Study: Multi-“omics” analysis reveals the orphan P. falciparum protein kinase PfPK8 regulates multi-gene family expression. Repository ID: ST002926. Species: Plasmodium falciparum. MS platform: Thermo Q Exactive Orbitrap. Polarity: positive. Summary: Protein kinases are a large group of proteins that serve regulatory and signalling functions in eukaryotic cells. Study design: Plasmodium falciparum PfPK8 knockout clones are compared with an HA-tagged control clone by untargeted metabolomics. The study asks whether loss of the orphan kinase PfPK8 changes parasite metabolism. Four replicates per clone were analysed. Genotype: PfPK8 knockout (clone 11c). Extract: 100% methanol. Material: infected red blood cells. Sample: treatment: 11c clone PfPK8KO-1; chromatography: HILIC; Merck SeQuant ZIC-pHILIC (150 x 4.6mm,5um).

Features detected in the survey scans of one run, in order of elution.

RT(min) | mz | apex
8.01 | 278.160 | 1.6e5
8.01 | 290.160 | 1.6e5
8.01 | 235.913 | 1.4e5
8.01 | 353.353 | 1.4e5
8.01 | 829.714 | 1.4e5
8.03 | 233.915 | 1.7e5
8.03 | 298.151 | 1.5e5
8.03 | 645.207 | 1.4e5
8.03 | 671.823 | 1.3e5
8.06 | 453.277 | 2.9e5
8.06 | 340.718 | 2.6e5
8.06 | 792.563 | 2.3e5
8.06 | 343.306 | 1.7e5
8.06 | 362.217 | 1.6e5
8.06 | 721.553 | 1.5e5
8.06 | 813.550 | 1.4e5
8.06 | 453.426 | 1.3e5
8.06 | 340.815 | 1.2e5
8.08 | 667.332 | 2.1e5
8.08 | 263.096 | 1.5e5
8.09 | 332.121 | 2.3e5
8.09 | 811.601 | 1.3e5
8.09 | 187.096 | 1.3e5
8.11 | 791.561 | 6.3e5
8.11 | 605.548 | 2.9e5
8.11 | 348.096 | 1.5e5
8.13 | 279.134 | 3.1e5
8.13 | 136.022 | 2.0e5
8.13 | 157.086 | 1.5e5
8.13 | 206.139 | 1.4e5
8.14 | 882.606 | 6.4e5
8.14 | 115.075 | 1.9e5
8.14 | 302.565 | 1.8e5
8.14 | 634.540 | 1.7e5
8.14 | 246.145 | 1.7e5
8.14 | 187.126 | 1.4e5
8.14 | 690.505 | 1.3e5
8.14 | 613.417 | 1.3e5
8.16 | 277.731 | 1.4e5
8.17 | 762.530 | 1.5e5
